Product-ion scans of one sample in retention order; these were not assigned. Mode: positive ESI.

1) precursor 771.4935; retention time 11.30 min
226.950 43
362.935 9
430.920 10
497.306 31
498.305 9
498.903 13
515.259 16
522.613 12
634.418 9
771.502 100

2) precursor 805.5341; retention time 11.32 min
146.119 5
226.949 5
362.931 3
497.310 7
498.312 4
499.315 2
515.263 3
522.600 3
803.527 20
805.544 100

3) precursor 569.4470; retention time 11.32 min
50.049 14
158.960 13
226.952 39
267.996 12
294.943 17
362.924 36
430.914 22
529.459 11
566.625 21
569.455 100

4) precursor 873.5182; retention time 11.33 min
226.948 26
353.203 17
362.929 13
430.908 17
438.494 14
566.887 16
803.526 35
805.543 100
806.545 35
807.558 13

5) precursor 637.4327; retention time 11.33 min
158.961 15
226.950 36
362.924 47
430.915 18
569.454 100
570.460 29
571.453 16
572.479 16
635.419 15
635.469 22

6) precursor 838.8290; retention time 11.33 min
158.962 22
226.952 100
227.950 14
294.937 30
362.926 17
566.891 31
567.891 12
702.859 16
771.500 17
773.515 23

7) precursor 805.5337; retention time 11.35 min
146.119 7
158.965 7
226.951 10
263.124 5
405.265 4
497.306 6
498.897 6
634.878 4
803.530 16
805.542 100

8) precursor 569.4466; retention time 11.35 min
158.964 15
226.951 73
294.941 29
362.927 37
430.913 17
455.188 9
529.463 10
566.612 17
567.411 15
569.450 100

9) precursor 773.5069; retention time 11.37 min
158.964 63
226.953 100
430.917 41
473.316 31
495.293 41
496.292 40
519.290 34
522.593 49
566.890 25
771.514 30

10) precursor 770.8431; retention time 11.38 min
158.962 20
226.950 100
311.257 23
362.929 20
430.908 38
495.291 47
498.903 51
519.292 25
520.290 19
634.871 21

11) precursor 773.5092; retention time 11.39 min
226.951 32
362.933 11
430.915 11
495.295 25
496.301 12
498.899 18
519.293 16
520.298 10
566.886 10
773.519 100

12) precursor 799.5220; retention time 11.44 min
158.959 12
226.950 22
337.275 7
430.912 13
498.904 7
519.288 19
521.306 18
592.815 7
795.561 7
799.533 100

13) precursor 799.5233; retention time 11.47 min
158.966 5
226.951 12
263.242 4
498.901 6
519.297 12
520.287 7
521.305 17
522.301 9
662.443 5
799.527 100

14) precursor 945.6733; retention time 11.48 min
158.964 11
226.947 18
300.891 9
430.908 8
438.497 8
439.500 8
504.844 8
522.599 10
523.591 12
945.676 100

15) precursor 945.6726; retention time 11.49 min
164.922 46
226.951 100
337.847 34
362.926 48
438.504 43
470.285 31
573.343 30
747.488 30
925.885 31
943.669 59

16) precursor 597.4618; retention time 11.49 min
142.936 8
158.963 13
173.133 8
226.949 11
362.918 11
414.901 10
431.909 8
594.548 8
595.487 8
597.469 100

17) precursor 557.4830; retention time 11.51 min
226.953 4
279.194 33
280.195 5
351.807 3
362.925 4
554.383 5
554.593 4
555.339 6
555.597 5
557.491 100

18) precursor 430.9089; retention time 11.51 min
158.964 12
165.089 13
191.102 6
226.951 100
245.087 6
294.939 8
319.162 6
428.726 6
429.324 9
429.374 21

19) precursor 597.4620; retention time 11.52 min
134.110 5
158.963 6
226.955 9
312.323 7
313.328 6
362.923 10
363.949 7
448.109 8
554.322 6
597.470 100

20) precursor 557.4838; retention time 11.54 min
158.965 3
159.967 2
279.193 55
280.192 10
553.418 2
554.591 5
555.138 3
555.335 2
555.425 3
557.489 100

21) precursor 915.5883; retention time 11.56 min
158.959 11
226.950 22
430.912 14
494.561 19
522.588 13
646.538 12
777.563 12
911.582 20
912.591 11
915.593 100

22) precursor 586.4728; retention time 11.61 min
111.024 2
226.950 5
243.944 3
265.970 2
362.927 3
446.882 3
550.512 2
584.352 3
584.475 4
586.479 100

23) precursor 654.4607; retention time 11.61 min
226.952 17
242.921 14
279.196 16
392.271 10
447.911 12
558.504 12
586.477 100
587.482 38
621.400 11
652.467 12

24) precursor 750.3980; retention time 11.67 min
226.950 16
469.280 17
511.268 26
709.378 100
710.373 35
711.375 50
712.375 29
746.835 18
747.842 17
748.536 16

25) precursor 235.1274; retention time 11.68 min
137.092 11
233.110 5
235.130 100

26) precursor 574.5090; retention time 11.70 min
151.148 6
158.966 6
226.946 7
257.222 11
341.342 6
493.290 7
571.442 12
572.463 15
572.572 8
574.516 100

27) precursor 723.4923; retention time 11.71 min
239.239 25
469.274 65
495.293 51
499.889 27
585.481 27
651.438 28
685.434 100
686.441 86
687.436 46
721.472 65

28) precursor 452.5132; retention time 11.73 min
181.118 7
188.048 9
226.944 6
228.265 6
336.832 7
381.297 7
382.308 6
415.248 6
449.345 8
452.516 100

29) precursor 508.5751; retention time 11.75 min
256.301 4
270.320 4
284.291 4
371.161 5
478.320 3
490.533 4
506.418 3
506.534 3
506.553 4
508.579 100

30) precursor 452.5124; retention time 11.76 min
178.987 8
187.035 10
218.962 7
228.265 7
254.282 8
342.297 6
383.309 6
385.305 7
395.184 6
452.518 100

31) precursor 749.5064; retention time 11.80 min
226.950 18
494.566 16
495.292 30
709.378 43
710.380 23
712.375 17
746.841 15
747.499 10
747.549 11
749.515 100

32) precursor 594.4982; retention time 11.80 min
184.886 12
227.253 12
235.131 10
315.180 12
325.306 12
389.869 11
494.552 16
498.897 11
553.313 11
594.504 100

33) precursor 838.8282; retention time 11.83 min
158.963 19
226.951 100
305.171 14
362.927 21
430.917 27
495.583 11
566.889 30
574.492 10
636.439 13
702.855 30

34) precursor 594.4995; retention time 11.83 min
142.943 20
226.949 31
263.125 15
310.320 13
312.321 15
320.860 15
495.570 16
559.494 14
591.460 14
594.504 100

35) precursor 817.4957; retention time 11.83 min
226.950 20
294.931 9
353.266 9
469.281 11
522.307 8
747.505 9
749.518 100
750.519 40
751.521 13
771.492 12

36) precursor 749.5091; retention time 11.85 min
226.948 2
285.241 2
469.277 12
470.278 4
521.306 9
709.378 7
710.374 2
711.380 2
712.385 2
749.518 100

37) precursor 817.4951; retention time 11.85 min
226.949 8
259.083 7
294.954 7
469.279 14
494.561 8
561.299 6
749.518 100
750.524 38
751.525 35
771.482 9

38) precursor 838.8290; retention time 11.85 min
158.961 18
220.071 9
226.950 100
305.168 10
306.178 10
362.929 28
430.910 14
566.889 32
702.872 16
770.863 12

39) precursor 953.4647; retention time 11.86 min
226.948 14
281.065 12
312.842 10
353.267 10
521.306 13
561.298 12
749.517 100
750.524 40
751.513 10
885.483 11

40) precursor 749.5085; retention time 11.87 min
285.242 3
469.275 17
521.308 6
587.463 3
709.380 11
710.385 8
711.377 4
712.372 3
747.842 4
749.516 100

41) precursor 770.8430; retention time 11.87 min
148.081 13
158.964 42
226.950 100
236.127 16
294.939 19
430.910 27
497.300 14
498.898 57
566.885 44
634.857 25

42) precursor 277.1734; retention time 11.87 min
98.120 84
169.965 91
194.007 100
238.052 98
275.135 95
275.232 86

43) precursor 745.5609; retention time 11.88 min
152.036 37
226.955 27
337.273 25
469.275 87
470.275 31
521.311 100
709.379 56
743.565 26
743.609 27
745.558 33

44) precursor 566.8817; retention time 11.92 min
158.965 73
226.950 100
227.954 12
294.934 14
362.926 43
430.911 27
498.895 13
547.494 16
548.517 13
565.316 12

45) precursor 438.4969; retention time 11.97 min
158.962 6
174.957 5
214.261 5
234.893 5
242.278 5
326.136 5
383.151 5
436.225 4
436.716 5
438.502 100

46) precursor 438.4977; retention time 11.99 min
369.257 5
394.974 5
436.199 7
438.502 100

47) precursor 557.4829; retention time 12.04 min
123.113 8
177.166 6
279.195 56
280.187 7
467.305 7
525.365 6
529.603 8
554.591 8
555.852 8
557.491 100

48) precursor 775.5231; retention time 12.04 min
185.043 28
226.949 100
313.277 27
430.915 28
494.559 48
497.314 86
498.315 90
519.290 74
519.336 38
522.593 38

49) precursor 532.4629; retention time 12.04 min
158.964 51
162.093 16
226.952 100
327.019 16
362.926 16
430.917 27
432.904 18
457.439 16
509.254 18
530.533 51

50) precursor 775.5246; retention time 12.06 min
226.951 1
239.237 1
313.275 1
335.261 1
497.309 11
498.313 5
499.312 1
519.292 5
520.298 3
775.534 100

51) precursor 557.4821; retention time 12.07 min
255.204 6
279.192 41
279.243 5
280.196 8
510.686 6
554.892 6
555.408 8
555.598 8
555.835 6
557.488 100

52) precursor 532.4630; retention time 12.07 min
117.071 8
226.950 16
302.079 9
450.445 12
478.527 9
529.370 24
529.826 10
530.386 9
530.530 27
532.470 100

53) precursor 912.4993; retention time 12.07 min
183.061 3
494.563 6
497.312 12
498.311 5
519.304 6
657.486 3
775.532 100
776.539 51
777.546 10
778.535 6

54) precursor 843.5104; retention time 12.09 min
226.952 3
243.083 2
299.070 3
497.306 10
775.533 100
776.537 50
777.538 10
778.540 2
797.510 5
798.513 3

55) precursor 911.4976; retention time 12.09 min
362.922 4
494.565 6
497.306 6
770.856 5
771.842 4
775.532 100
776.540 56
777.548 12
909.544 5
909.716 5

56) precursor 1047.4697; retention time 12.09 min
158.962 13
362.926 16
775.531 100
776.536 54
797.509 24
798.531 16
865.489 14
979.624 20
1001.463 17
1003.483 12

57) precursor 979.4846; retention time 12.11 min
158.962 10
226.950 17
299.074 14
497.307 11
498.318 14
775.538 100
776.541 37
777.537 21
933.486 35
934.494 18

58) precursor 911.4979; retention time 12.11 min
226.949 9
497.309 7
498.314 8
519.296 8
702.870 6
775.533 100
776.537 62
776.657 6
777.536 11
778.545 7

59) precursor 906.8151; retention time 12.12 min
226.949 27
362.925 15
494.565 12
497.304 12
498.910 10
634.873 9
702.860 21
770.862 15
775.535 100
776.539 25

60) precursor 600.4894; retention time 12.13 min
158.963 9
226.953 31
294.941 10
362.924 19
430.911 16
534.491 13
597.496 12
598.419 9
598.902 9
600.496 100

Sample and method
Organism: Cyanobacteria
Instrument: maXis
Preparation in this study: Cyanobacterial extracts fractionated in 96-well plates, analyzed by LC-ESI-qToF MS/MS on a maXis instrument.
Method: LC-ESI-qToF MS/MS, maXis
Study: Cyanobacteria
